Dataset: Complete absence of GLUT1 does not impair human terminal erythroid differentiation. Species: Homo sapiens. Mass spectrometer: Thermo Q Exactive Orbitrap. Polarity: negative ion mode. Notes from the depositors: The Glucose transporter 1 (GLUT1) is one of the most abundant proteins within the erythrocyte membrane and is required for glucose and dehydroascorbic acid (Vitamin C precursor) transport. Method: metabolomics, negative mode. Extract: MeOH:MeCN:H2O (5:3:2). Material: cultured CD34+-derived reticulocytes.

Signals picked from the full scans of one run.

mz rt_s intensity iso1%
190.0990 127 4.2e4 -
323.1863 128 5.8e4 -
591.2660 128 4.5e4 -
259.1339 128 3.8e4 -
300.0430 128 7.5e4 -
379.2161 128 4.8e4 -
826.5599 128 3.4e4 -
451.2700 128 3.2e4 -
301.0406 128 2.8e4 -
373.0449 128 2.5e4 -
220.1462 128 2.4e4 -
73.5774 128 2.1e4 -
144.0441 128 1.9e4 -
232.1831 128 7.5e4 -
413.2095 128 7.3e4 -
345.1679 128 6.8e4 -
92.9997 128 6.1e4 -
391.1975 128 3.0e4 -
403.2518 128 1.8e4 -
411.2340 128 1.6e4 -
764.5561 128 1.2e4 -
253.1807 129 4.8e4 -
607.3489 129 4.2e4 -
392.1565 129 3.4e4 -
341.2515 129 9.6e3 -
199.1151 129 3.2e4 -
579.4112 129 3.1e4 -
645.5314 129 3.1e4 -
445.0843 129 2.9e4 -
225.0071 129 1.9e4 -
499.0716 129 1.7e4 -
253.1423 129 1.3e4 -
501.0691 129 1.1e4 -
358.2499 129 7.8e3 -
241.0385 130 7.3e4 -
239.1648 130 6.2e4 20
183.1380 130 6.2e4 -
167.0189 130 5.3e4 -
209.1539 130 3.7e4 -
347.1713 130 2.7e4 -
367.1599 130 2.1e4 -
463.0953 130 1.1e4 -
217.0864 130 6.7e3 -
412.1709 130 3.0e4 -
267.1962 130 2.5e4 -
337.2018 130 2.1e4 -
207.1383 130 1.1e4 -
303.1965 130 1.0e4 -
165.0181 130 7.9e3 -
372.0660 130 7.1e3 -
228.2045 130 6.1e3 -
883.5340 131 7.0e4 52
319.2277 131 3.1e4 -
357.2464 131 2.9e4 -
568.3615 131 2.1e4 -
229.1803 131 1.6e4 -
405.2672 131 1.4e4 -
327.2539 131 1.3e4 -
351.0723 131 1.3e4 -
413.1663 131 1.1e4 -
173.0444 131 1.1e4 -
526.0902 131 1.1e4 -
213.1489 131 9.7e3 -
73.0279 131 8.2e3 -
500.2780 131 5.4e4 25
539.3382 131 5.1e4 36
249.1492 131 4.6e4 -
141.0543 131 2.0e4 -
339.2537 131 8.5e3 -
406.3069 131 8.4e3 -
221.1540 132 6.6e4 -
279.1961 132 8.7e3 -
88.0024 132 6.4e3 -
261.1858 132 2.0e4 -
373.2775 132 1.1e4 -
122.9743 132 7.2e3 -
662.3543 133 5.6e4 -
437.1275 133 3.8e4 -
423.1120 133 3.6e4 -
158.9743 133 8.5e3 -
135.0436 133 8.2e3 -
344.2703 133 7.2e3 -
564.3443 133 2.0e4 -
261.1492 133 1.9e4 -
283.1913 133 6.2e3 -
339.2357 133 3.5e4 -
363.1846 133 3.4e4 -
405.3037 133 3.0e4 -
381.1954 133 2.6e4 -
491.3590 133 1.5e4 -
325.2567 133 1.4e4 -
611.4025 133 1.2e4 -
368.2180 133 1.2e4 -
355.2489 133 9.6e3 -
111.0185 133 7.2e3 -
347.2620 133 6.8e3 -
247.1699 134 6.9e4 19
293.2121 134 6.2e4 19
361.2383 134 1.5e4 -
854.5907 134 1.3e4 -
473.4011 134 1.0e4 -
221.1209 134 8.8e3 -
122.0314 134 7.8e3 -
333.2434 134 5.8e4 -
515.4495 134 4.8e4 33
803.5630 134 2.6e4 -
748.5682 134 1.7e4 -
327.2723 134 1.5e4 -
733.5503 134 1.2e4 -
859.5334 134 7.0e4 47
169.0336 134 6.9e4 -
614.3578 134 5.9e4 36
467.2317 134 5.3e4 33
313.2382 134 5.0e4 -
118.9611 134 3.8e4 -
281.2120 134 3.7e4 -
838.4328 134 3.3e4 -
211.0454 134 3.1e4 -
73.0099 134 3.1e4 -
379.2158 134 2.9e4 -
589.3366 134 2.9e4 -
427.0674 134 2.6e4 -
147.0290 134 2.5e4 -
792.5563 134 2.4e4 -
827.5630 134 2.2e4 -
404.2912 134 2.0e4 -
477.3250 134 2.0e4 -
285.2069 134 2.0e4 -
475.3903 134 1.9e4 -
179.0551 134 1.3e4 -
819.5508 134 1.2e4 -
842.5892 134 1.2e4 -
722.5128 134 1.1e4 -
219.0870 134 1.0e4 -
832.5129 134 9.9e3 -
590.2668 134 9.0e3 -
309.1378 134 8.0e3 -
263.1650 135 7.2e4 18
620.3438 135 6.0e4 36
557.3480 135 5.8e4 45
593.3250 135 5.3e4 -
507.1902 135 4.5e4 -
405.1225 135 3.9e4 -
427.2183 135 3.8e4 -
465.3216 135 2.7e4 -
508.1915 135 2.4e4 -
409.2617 135 2.3e4 -
671.4472 135 2.2e4 -
472.2580 135 2.1e4 -
285.2434 135 2.1e4 -
521.2191 135 1.6e4 -
194.9048 135 1.5e4 -
307.2277 135 8.5e3 -
283.2277 135 5.3e4 -
345.2829 135 2.0e4 -
249.1857 135 1.4e4 -
526.2937 135 1.2e4 -
714.5078 135 9.3e3 -
353.2082 136 1.5e4 -
365.0881 136 1.3e4 -
227.1646 136 8.4e3 -
381.2598 136 8.2e3 -
155.1066 136 7.5e3 -
585.3428 136 3.5e4 55
217.0863 136 1.2e4 -
344.1730 136 9.3e3 -
381.1557 136 3.9e4 -
687.4113 136 3.3e4 28
723.3886 136 2.3e4 -
161.0992 136 1.9e4 -
750.4077 136 1.9e4 -
223.1697 136 1.7e4 -
257.2119 136 1.7e4 -
327.2541 136 1.7e4 -
513.2370 136 1.6e4 -
393.3123 136 1.3e4 -
528.2728 136 1.2e4 -
742.5373 136 1.2e4 -
653.3579 136 1.2e4 -
671.4164 137 2.5e4 -
311.2590 137 2.0e4 -
159.0287 137 8.9e3 -
215.0320 137 6.7e3 -
295.2276 137 6.5e4 22
343.2670 137 5.2e4 -
343.1703 137 5.0e4 -
459.2055 137 4.8e4 -
505.2113 137 4.3e4 -
301.1808 137 3.8e4 -
840.5750 137 3.7e4 -
298.0460 137 3.7e4 -
415.3174 137 3.1e4 -
429.3331 137 2.9e4 -
427.1817 137 1.9e4 -
241.0386 137 1.9e4 -
611.4020 137 1.6e4 -
788.5218 137 1.6e4 -
241.0624 137 1.5e4 -
487.4186 137 1.4e4 -
456.2710 137 1.3e4 -
